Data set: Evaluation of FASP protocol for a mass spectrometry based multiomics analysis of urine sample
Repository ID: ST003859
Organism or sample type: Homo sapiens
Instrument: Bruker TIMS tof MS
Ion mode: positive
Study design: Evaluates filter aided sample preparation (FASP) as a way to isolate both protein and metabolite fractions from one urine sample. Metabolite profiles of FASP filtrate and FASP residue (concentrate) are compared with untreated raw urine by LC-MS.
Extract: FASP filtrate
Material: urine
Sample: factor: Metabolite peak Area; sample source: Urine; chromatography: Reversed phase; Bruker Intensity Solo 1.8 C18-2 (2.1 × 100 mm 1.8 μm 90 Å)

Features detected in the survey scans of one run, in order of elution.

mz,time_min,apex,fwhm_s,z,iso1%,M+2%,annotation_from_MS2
144.079,5.93,3.3e4,5,1,11,-,
91.053,5.93,2.7e4,4,1,9,-,C7H7+
115.052,5.93,1.6e4,5,1,14,-,
143.071,5.93,1.5e4,5,-,-,-,
89.037,5.93,1.4e4,4,-,-,-,
170.058,5.93,1.3e4,5,1,19,-,
63.022,5.93,1.1e4,4,-,-,-,
205.094,5.94,1.4e5,5,1,14,1,
530.170,5.95,4.9e4,3,1,28,7,
281.109,5.95,2.5e4,6,1,16,-,
304.171,5.95,9.9e3,4,1,20,-,
244.151,5.96,1.1e5,5,1,16,2,C12H22NO4+
185.078,5.96,1.6e4,4,1,8,-,
302.192,5.96,1.3e4,4,1,18,-,
295.161,5.97,1.2e4,5,1,20,-,
181.069,5.99,9.3e4,5,1,8,-,
330.077,5.99,2.0e4,6,1,15,5,
124.049,5.99,1.1e4,5,-,-,-,
326.082,6.00,4.6e4,5,1,16,3,
150.053,6.01,3.9e4,10,1,9,-,
348.064,6.01,3.7e4,10,-,-,-,
288.176,6.01,3.6e4,8,1,13,2,
195.074,6.01,3.1e4,6,1,11,-,
132.042,6.01,2.5e4,10,1,12,-,
197.053,6.01,1.2e4,6,1,10,6,
120.043,6.01,1.0e4,7,1,10,-,C7H6NO+
326.033,6.02,4.5e4,5,1,13,11,
257.182,6.02,1.8e4,4,1,12,-,
261.141,6.06,1.2e4,5,-,-,-,
413.136,6.07,1.3e5,5,1,19,3,
281.095,6.07,1.1e5,5,1,12,2,
369.076,6.07,1.0e4,6,1,19,-,
255.130,6.08,1.3e4,6,1,17,-,
354.150,6.09,4.1e4,4,1,20,3,C17H24NO7+
169.047,6.10,1.3e4,6,-,-,-,
367.058,6.10,1.3e4,6,1,18,-,
284.058,6.13,1.1e4,6,1,13,10,
196.058,6.14,4.3e4,6,1,11,-,
281.109,6.15,4.3e4,5,1,15,-,C13H17N2O5+
211.079,6.15,1.6e4,6,1,12,-,
316.171,6.15,1.6e4,5,1,19,-,
342.082,6.15,1.3e4,6,-,-,-,
346.218,6.15,1.3e4,4,1,23,-,
340.098,6.15,5.5e4,6,1,18,3,C15H18NO8+
246.166,6.16,3.0e5,5,1,17,2,C12H24NO4+
121.027,6.16,1.4e4,6,1,14,-,
310.088,6.16,1.1e4,7,-,-,-,
386.187,6.16,1.1e4,5,1,22,-,
164.068,6.16,9.8e3,6,1,15,-,C9H10NO2+
283.171,6.17,6.8e4,6,1,15,-,
305.153,6.17,4.6e4,5,1,14,4,
187.094,6.17,2.1e4,5,1,10,-,
85.027,6.17,1.4e4,5,-,-,-,
300.197,6.17,1.1e4,5,1,13,-,
211.055,6.21,3.6e4,6,1,8,-,
206.042,6.21,1.4e4,9,1,12,-,C10H8NO4+
151.037,6.25,1.4e5,6,1,10,1,
226.068,6.25,1.2e5,6,1,13,-,C10H12NO5+
248.049,6.25,3.9e4,6,1,13,3,
338.130,6.25,1.9e4,6,1,19,-,
329.202,6.26,5.9e4,5,1,18,3,
281.109,6.27,5.6e4,6,1,15,3,C13H17N2O5+
197.126,6.27,1.3e4,5,-,-,-,
235.104,6.27,1.2e4,5,1,12,-,
192.103,6.30,2.3e4,4,1,10,6,
201.157,6.30,1.4e4,5,1,11,-,
210.110,6.32,1.3e4,5,-,-,-,
330.161,6.32,1.1e4,6,-,-,-,
381.182,6.33,2.1e4,6,1,19,13,
245.089,6.33,1.0e4,6,1,19,-,
318.187,6.34,7.7e4,5,1,18,2,
250.071,6.34,9.9e3,6,-,-,-,
326.083,6.36,1.6e4,6,-,-,-,
287.156,6.36,9.8e3,6,1,20,-,
295.125,6.39,2.2e4,5,1,17,-,
181.058,6.40,1.9e4,6,1,10,-,
333.111,6.40,1.3e4,6,1,16,-,
310.161,6.40,1.1e4,4,1,20,-,
311.065,6.40,3.1e4,6,1,17,-,C13H15N2O5S+
340.171,6.41,2.2e4,5,1,26,-,
266.135,6.44,9.9e4,5,1,20,3,C14H20NO4+
197.126,6.44,1.7e4,6,1,14,-,
78.033,6.44,1.4e4,7,1,11,-,
327.197,6.45,6.7e4,5,1,17,4,C14H31O8+
349.178,6.45,3.9e4,5,1,16,4,
344.223,6.45,3.8e4,5,1,18,3,
60.080,6.46,5.6e4,6,1,4,-,
247.141,6.47,4.0e4,6,1,18,2,C14H19N2O2 [M]+
188.068,6.47,3.7e4,6,1,16,-,C11H10NO2+
300.176,6.47,2.1e4,5,1,18,-,
545.130,6.49,1.3e4,6,1,25,13,
261.120,6.50,1.0e4,6,1,15,-,
330.186,6.51,7.1e4,5,1,19,3,
427.152,6.51,1.2e4,5,1,24,-,
423.134,6.51,1.1e4,9,1,28,13,
190.047,6.52,2.6e4,6,-,-,-,
276.177,6.52,1.8e4,4,1,15,-,
441.144,6.52,1.3e4,8,1,23,-,C19H25N2O10+
362.080,6.52,1.3e4,7,1,20,6,
144.042,6.53,1.2e4,10,1,14,-,C9H6NO+
340.098,6.54,2.2e4,7,1,17,-,
276.122,6.54,1.2e4,3,1,14,-,
258.166,6.56,1.3e4,5,-,-,-,
314.166,6.56,1.3e4,5,1,21,-,
325.171,6.57,2.0e4,5,1,18,5,
263.135,6.58,5.9e4,5,1,18,2,
70.064,6.58,1.6e4,5,1,6,-,
393.146,6.58,1.1e4,5,1,21,-,
341.166,6.59,1.0e5,4,1,20,3,
197.126,6.61,2.5e4,6,-,-,-,
162.053,6.63,1.1e4,6,1,11,-,
338.082,6.64,9.6e4,6,1,19,-,
292.154,6.67,7.2e4,9,1,17,5,
195.085,6.69,4.5e4,6,1,9,-,
388.249,6.69,4.0e4,5,1,18,4,
316.117,6.69,3.3e4,4,1,16,5,
371.222,6.69,3.2e4,5,1,21,4,
393.204,6.69,2.0e4,5,1,20,6,
225.120,6.70,1.0e4,6,1,13,-,
459.123,6.72,1.4e4,5,1,20,6,
302.192,6.74,6.4e4,6,1,18,3,
316.207,6.78,1.7e4,6,1,18,-,
209.078,6.78,1.5e4,7,-,-,-,
347.119,6.78,1.1e4,5,1,20,-,
402.134,6.78,1.1e4,7,1,26,-,
226.104,6.83,1.1e4,6,1,15,-,C11H16NO4+
243.130,6.84,6.2e4,6,1,15,2,C11H19N2O4+
438.229,6.84,3.3e4,4,1,21,4,
263.099,6.85,2.1e4,5,1,16,-,
260.182,6.86,3.2e4,5,1,17,-,
432.274,6.88,2.6e4,5,1,20,5,
437.229,6.88,1.1e4,5,-,-,-,
415.248,6.89,1.4e4,5,1,21,5,
332.202,6.91,2.3e4,8,1,21,-,CAR 9:1;O2; C16H29NO6 [M+H]+
265.115,6.93,7.8e5,10,-,-,-,C13H16N2O4 [M+H]+
86.095,6.94,1.1e4,8,1,9,-,
319.161,6.95,9.5e4,5,1,21,3,
130.048,6.97,8.9e5,8,1,6,1,
248.088,6.97,2.4e5,8,1,16,2,
266.118,6.97,2.4e5,8,1,12,-,
247.104,6.97,1.5e5,8,1,16,2,
129.064,6.97,1.4e5,8,-,-,-,
265.135,6.97,9.7e4,7,1,4,-,
136.074,6.97,9.6e4,8,1,10,1,C8H10NO+
147.074,6.97,9.0e4,8,1,6,1,C5H11N2O3+
219.110,6.97,4.3e4,8,1,15,2,
265.574,6.97,2.2e4,8,-,-,-,
220.094,6.97,1.7e4,8,-,-,-,
529.222,6.97,1.3e4,8,-,-,-,C26H33N4O8+
84.043,6.98,2.6e5,7,1,5,-,C4H6NO+
101.070,6.98,5.8e4,7,1,3,-,C4H9N2O+
91.053,6.98,4.3e4,7,-,-,-,C7H7+
551.203,6.98,4.1e4,8,1,32,6,C26H32N4NaO8+
83.059,6.98,3.3e4,7,-,-,-,
56.049,6.98,1.5e4,8,-,-,-,
102.054,6.98,1.3e4,7,-,-,-,
337.171,6.99,5.3e4,4,1,18,-,
287.096,7.00,2.6e5,10,1,17,2,
339.186,7.00,1.2e4,4,1,23,-,
180.063,7.05,6.9e5,6,1,12,1,C9H10NO3+
105.032,7.06,2.9e5,7,1,8,-,
202.045,7.06,1.9e5,6,1,12,1,
77.037,7.06,8.0e4,7,1,8,-,
53.038,7.06,6.7e4,6,1,5,-,
50.014,7.06,4.6e4,6,-,-,-,
51.022,7.06,4.4e4,6,1,5,-,
243.131,7.06,2.0e4,11,1,13,-,C11H19N2O4+
223.093,7.06,1.7e4,5,1,19,-,
53.001,7.06,1.7e4,6,-,-,-,
297.084,7.06,1.3e4,6,1,18,9,
81.032,7.06,1.1e4,6,-,-,-,
180.442,7.06,1.0e4,5,-,-,-,
421.105,7.06,9.9e3,6,1,26,-,
116.069,7.06,9.9e3,7,-,-,-,
340.098,7.07,2.7e4,6,1,19,-,C15H18NO8+
576.121,7.07,1.4e4,5,1,29,8,
476.300,7.07,1.9e4,6,1,21,6,
272.182,7.10,2.4e5,4,1,20,2,C14H26NO4+
319.122,7.12,3.6e4,6,1,16,4,
328.098,7.12,1.6e4,7,1,19,-,
279.130,7.14,5.6e4,6,1,17,2,
219.110,7.15,1.2e4,6,1,13,-,
237.120,7.15,1.1e4,6,1,16,-,
433.231,7.18,2.7e4,4,1,23,6,
344.202,7.18,2.4e4,5,1,23,-,
312.212,7.18,1.5e4,4,1,18,-,
316.207,7.19,2.5e4,5,1,18,-,CAR 9:1;O; C16H29NO5 [M+H]+
177.052,7.22,6.9e4,7,1,12,1,
252.083,7.22,2.6e4,6,1,16,-,C12H14NO5+
296.145,7.22,1.1e4,4,-,-,-,
520.326,7.23,2.0e4,6,1,24,7,
243.119,7.25,1.4e4,6,1,14,-,
283.111,7.26,2.3e4,6,1,15,11,
335.156,7.27,1.8e4,4,1,19,5,
220.057,7.29,1.4e4,5,1,11,-,
304.125,7.31,1.3e5,7,1,22,-,
326.106,7.31,3.2e4,7,1,17,-,
130.063,7.31,2.8e4,7,1,12,-,C9H8N+
287.098,7.31,1.7e4,7,1,18,-,C15H15N2O4+
286.115,7.31,1.2e4,7,1,20,-,
304.208,7.32,1.1e5,5,1,19,2,
449.193,7.32,1.7e4,8,1,22,5,
272.182,7.33,2.1e4,5,1,21,-,C14H26NO4+
466.220,7.33,1.1e4,5,1,29,8,
261.141,7.35,1.1e4,7,1,13,-,
330.223,7.37,2.1e4,6,1,20,-,
267.128,7.37,1.2e4,7,1,13,-,
362.166,7.37,9.8e3,5,-,-,-,
284.182,7.38,2.9e4,5,1,17,-,C15H26NO4+
225.107,7.38,2.7e4,6,1,13,-,
564.352,7.38,1.2e4,5,1,27,6,
480.180,7.40,1.5e4,6,1,25,8,
245.146,7.42,1.9e4,6,1,20,-,C11H21N2O4+
264.156,7.44,7.2e4,5,1,18,3,C15H22NO3+
297.140,7.44,1.6e4,6,-,-,-,
332.238,7.45,1.6e4,11,1,22,-,CAR 10:0;O; C17H33NO5 [M+H]+
346.218,7.46,1.7e4,5,1,20,-,
462.227,7.46,1.1e4,5,1,24,-,
211.141,7.48,4.1e4,7,1,13,-,
360.064,7.48,1.2e4,8,1,22,-,
344.238,7.50,1.1e5,5,1,23,3,
272.182,7.50,5.2e4,4,1,18,-,C14H26NO4+
342.223,7.52,1.2e5,5,1,24,-,
381.113,7.53,2.3e4,7,1,18,-,
336.139,7.53,1.7e4,4,1,19,-,
372.233,7.53,9.8e3,4,1,25,-,
229.046,7.54,1.5e4,8,-,-,-,
302.192,7.56,4.4e4,5,1,19,-,
319.122,7.57,1.3e4,5,1,16,6,
396.163,7.58,1.7e4,5,1,20,7,
297.140,7.59,1.9e4,6,1,18,-,C14H21N2O5+
249.072,7.62,2.0e4,8,1,18,-,
302.119,7.63,1.1e4,7,-,-,-,
307.075,7.64,4.0e4,7,1,15,-,
266.099,7.64,3.0e4,7,1,14,-,
61.039,7.64,2.7e4,8,-,-,-,
130.048,7.64,1.6e4,7,-,-,-,C5H8NO3+
213.052,7.65,1.2e4,7,-,-,-,C13H9O3+
453.337,7.69,2.5e4,5,1,27,5,
274.197,7.71,1.0e5,5,1,20,2,
403.152,7.72,1.0e4,6,1,24,-,
203.107,7.75,1.5e4,5,1,14,7,
328.207,7.75,1.2e4,6,1,21,-,C17H30NO5+
220.134,7.76,1.2e4,5,1,16,-,
257.146,7.79,6.5e4,7,1,18,2,
176.068,7.80,2.3e4,8,1,15,-,
240.120,7.80,9.8e3,7,1,14,-,
374.079,7.81,1.4e4,8,1,19,-,
241.200,7.82,2.1e4,5,2,43,-,
283.125,7.82,1.7e4,7,1,19,10,
330.223,7.82,3.3e4,6,1,21,3,
186.110,7.89,1.3e4,7,1,13,-,
218.209,7.92,4.3e4,5,1,14,-,
332.239,7.92,1.3e4,5,1,20,4,
205.083,7.92,1.2e4,7,1,15,-,
286.197,7.97,5.2e5,6,1,20,3,C15H28NO4+
374.249,7.97,1.8e4,6,1,22,-,
285.145,7.98,1.8e4,6,-,-,-,
227.125,7.98,1.4e4,6,1,14,-,
267.134,7.99,1.4e4,7,1,19,-,
507.234,8.00,2.1e4,9,1,24,-,
269.146,8.00,1.7e4,7,-,-,-,C13H21N2O4+
328.207,8.03,1.4e4,10,1,28,-,C17H30NO5+
262.234,8.05,1.1e4,5,1,21,-,
267.119,8.11,1.4e4,3,1,17,-,
374.249,8.13,1.7e4,6,1,22,5,
271.161,8.14,3.3e4,7,1,14,-,
288.213,8.18,8.1e4,7,1,20,3,
289.112,8.18,1.5e4,6,-,-,-,
298.197,8.18,1.5e4,7,1,18,-,
330.223,8.19,1.0e5,6,1,21,4,
191.068,8.19,4.0e4,7,-,-,-,
259.162,8.20,1.4e4,7,1,20,-,C12H23N2O4+
267.130,8.21,2.5e4,6,1,14,-,
239.136,8.22,2.4e4,7,1,12,-,
400.264,8.23,3.5e4,5,1,23,-,
356.238,8.23,1.4e4,5,1,28,-,
701.484,8.23,9.9e3,4,1,38,10,
679.502,8.24,4.3e4,6,1,44,-,
402.279,8.26,1.1e4,5,1,25,-,
340.254,8.27,1.1e5,6,2,49,-,
315.118,8.27,3.7e4,8,1,19,3,
297.108,8.27,2.4e4,8,1,18,-,
312.212,8.29,5.6e4,5,1,21,4,
293.134,8.29,2.0e4,8,1,18,5,
197.078,8.29,1.1e4,8,1,13,-,
407.158,8.29,1.1e4,6,1,27,-,
308.181,8.31,6.6e4,5,1,22,-,
379.206,8.33,1.5e4,7,1,23,5,
371.165,8.35,2.9e4,8,1,20,4,
231.156,8.35,2.6e4,8,1,14,-,
389.175,8.35,2.1e4,8,1,22,4,
195.135,8.35,1.9e4,7,1,13,-,
407.186,8.35,1.4e4,7,1,25,-,
288.213,8.36,5.4e4,5,1,20,2,
429.167,8.36,3.1e4,8,1,21,7,
203.067,8.37,1.1e4,7,-,-,-,
300.213,8.39,4.0e5,5,1,23,3,C16H30NO4+
241.140,8.39,1.2e4,6,1,17,-,C13H21O4+
475.241,8.42,4.0e4,5,1,25,-,
330.223,8.45,3.6e4,6,-,-,-,
303.191,8.45,1.1e4,7,1,20,-,
365.188,8.46,2.0e4,6,1,24,10,
595.341,8.49,1.2e4,5,1,40,11,
130.048,8.52,1.7e4,8,-,-,-,C5H8NO3+
331.223,8.52,1.3e4,10,-,-,-,
271.161,8.53,9.8e4,8,1,20,3,
254.135,8.53,1.2e4,8,1,18,-,
170.058,8.56,1.4e5,8,1,16,-,
245.089,8.56,6.2e4,8,-,-,-,C13H13N2O3+
115.052,8.56,1.5e4,8,1,11,-,
267.070,8.56,1.1e4,8,1,20,-,C13H12N2NaO3+
293.143,8.57,2.6e4,8,1,17,-,
358.254,8.57,1.4e4,7,1,24,-,
219.099,8.58,3.1e4,8,1,15,-,
310.197,8.59,3.3e5,6,1,23,-,
237.109,8.59,1.9e4,8,1,15,-,
247.104,8.59,1.3e4,7,1,19,-,
312.212,8.61,3.9e4,17,-,-,-,C17H30NO4+
452.185,8.61,2.9e4,8,1,27,7,C22H30NO9+
288.213,8.61,1.7e4,5,1,18,-,
300.213,8.62,8.1e4,7,1,21,-,C16H30NO4+
458.196,8.65,1.0e4,7,-,-,-,
206.078,8.66,2.6e4,4,1,14,-,C11H12NO3+
131.047,8.66,1.9e4,8,1,14,-,C9H7O+
313.213,8.72,2.0e4,7,1,18,-,
450.170,8.72,1.7e4,8,1,31,-,
313.160,8.72,1.1e4,7,1,17,-,
281.146,8.73,3.8e4,6,1,19,-,
331.222,8.73,2.2e4,6,1,19,-,
507.252,8.73,2.0e4,7,1,27,-,
489.242,8.73,1.1e4,6,-,-,-,
326.192,8.75,4.9e4,6,1,21,4,
239.136,8.75,3.1e4,7,-,-,-,C12H19N2O3+
336.212,8.76,1.3e4,6,1,21,-,
344.238,8.78,1.2e4,6,1,20,4,
492.180,8.78,1.2e4,9,1,33,-,
299.124,8.79,8.8e4,9,1,23,4,C18H19O4+
281.113,8.79,5.6e4,9,1,20,3,
497.135,8.79,2.1e4,9,1,28,7,C24H26NaO10+
475.153,8.79,1.2e4,9,-,-,-,C24H27O10+
263.103,8.80,1.2e4,8,1,22,-,
285.181,8.81,1.1e4,8,-,-,-,
519.213,8.82,1.3e4,8,1,28,9,
356.238,8.83,1.8e4,8,1,19,-,
302.228,8.84,6.1e5,6,1,20,3,
302.719,8.84,1.0e4,5,-,-,-,
243.156,8.85,1.4e4,6,-,-,-,
454.201,8.86,2.9e4,10,1,24,6,C22H32NO9+
321.201,8.88,4.2e4,8,1,21,4,
497.231,8.88,3.6e4,8,1,26,-,
303.191,8.88,3.2e4,8,-,-,-,
479.221,8.88,2.1e4,7,1,31,-,
257.186,8.88,1.1e4,8,1,20,-,
330.223,8.89,1.5e4,6,-,-,-,
231.138,8.90,3.8e4,5,1,15,6,C12H23O2S+
248.164,8.90,2.4e4,5,1,15,-,
331.222,8.90,1.5e4,8,-,-,-,
347.217,8.92,3.9e4,7,1,25,-,
365.227,8.92,2.8e4,7,1,20,-,C21H33O5+
329.207,8.92,1.4e4,6,-,-,-,
314.228,8.93,1.1e5,6,1,23,3,C17H32NO4+
543.273,8.97,2.8e4,8,1,31,8,C27H43O11+
329.170,8.98,1.6e4,7,1,18,-,
346.254,8.99,1.1e4,5,1,18,-,
312.213,9.00,7.3e4,6,1,23,-,
425.136,9.01,1.5e4,8,1,26,-,
464.185,9.05,1.8e5,10,1,28,6,C23H30NO9+
246.239,9.10,4.4e4,5,1,16,2,
338.228,9.12,3.8e4,6,1,21,4,
356.238,9.12,2.6e4,8,1,22,-,
457.198,9.13,3.0e4,8,1,27,5,
399.196,9.13,2.4e4,7,1,23,4,
223.166,9.13,2.2e4,8,1,15,-,
259.187,9.13,2.1e4,8,1,22,-,
241.177,9.13,1.1e4,8,1,15,-,C14H25O3+
417.206,9.13,1.1e4,8,1,24,-,
402.279,9.14,2.0e4,6,1,24,5,
314.228,9.15,2.6e5,9,1,25,4,C17H32NO4+
255.207,9.16,1.7e4,7,1,22,-,
560.299,9.18,1.2e4,5,1,37,8,C27H46NO11+
290.265,9.18,1.2e4,5,1,16,-,
525.262,9.19,4.2e4,10,1,33,-,
349.233,9.19,2.2e4,9,-,-,-,
565.254,9.19,1.8e4,5,1,32,9,
331.222,9.19,1.7e4,10,1,24,-,
507.252,9.19,1.2e4,5,1,29,-,
342.169,9.22,1.6e4,5,1,21,7,
541.257,9.25,4.3e4,9,-,-,-,C27H41O11+
358.254,9.33,1.4e5,6,1,27,3,
365.227,9.33,6.3e4,9,1,25,4,
347.217,9.33,3.6e4,9,-,-,-,
329.207,9.33,2.0e4,9,1,23,-,C21H29O3+
563.239,9.33,1.8e4,9,1,36,-,
325.103,9.34,1.3e4,9,1,23,-,
542.261,9.34,1.3e4,9,-,-,-,
465.242,9.38,3.0e4,8,1,31,5,
271.202,9.38,1.6e4,9,1,19,-,
447.232,9.38,1.5e4,8,1,33,6,
274.180,9.39,1.0e4,5,1,16,-,
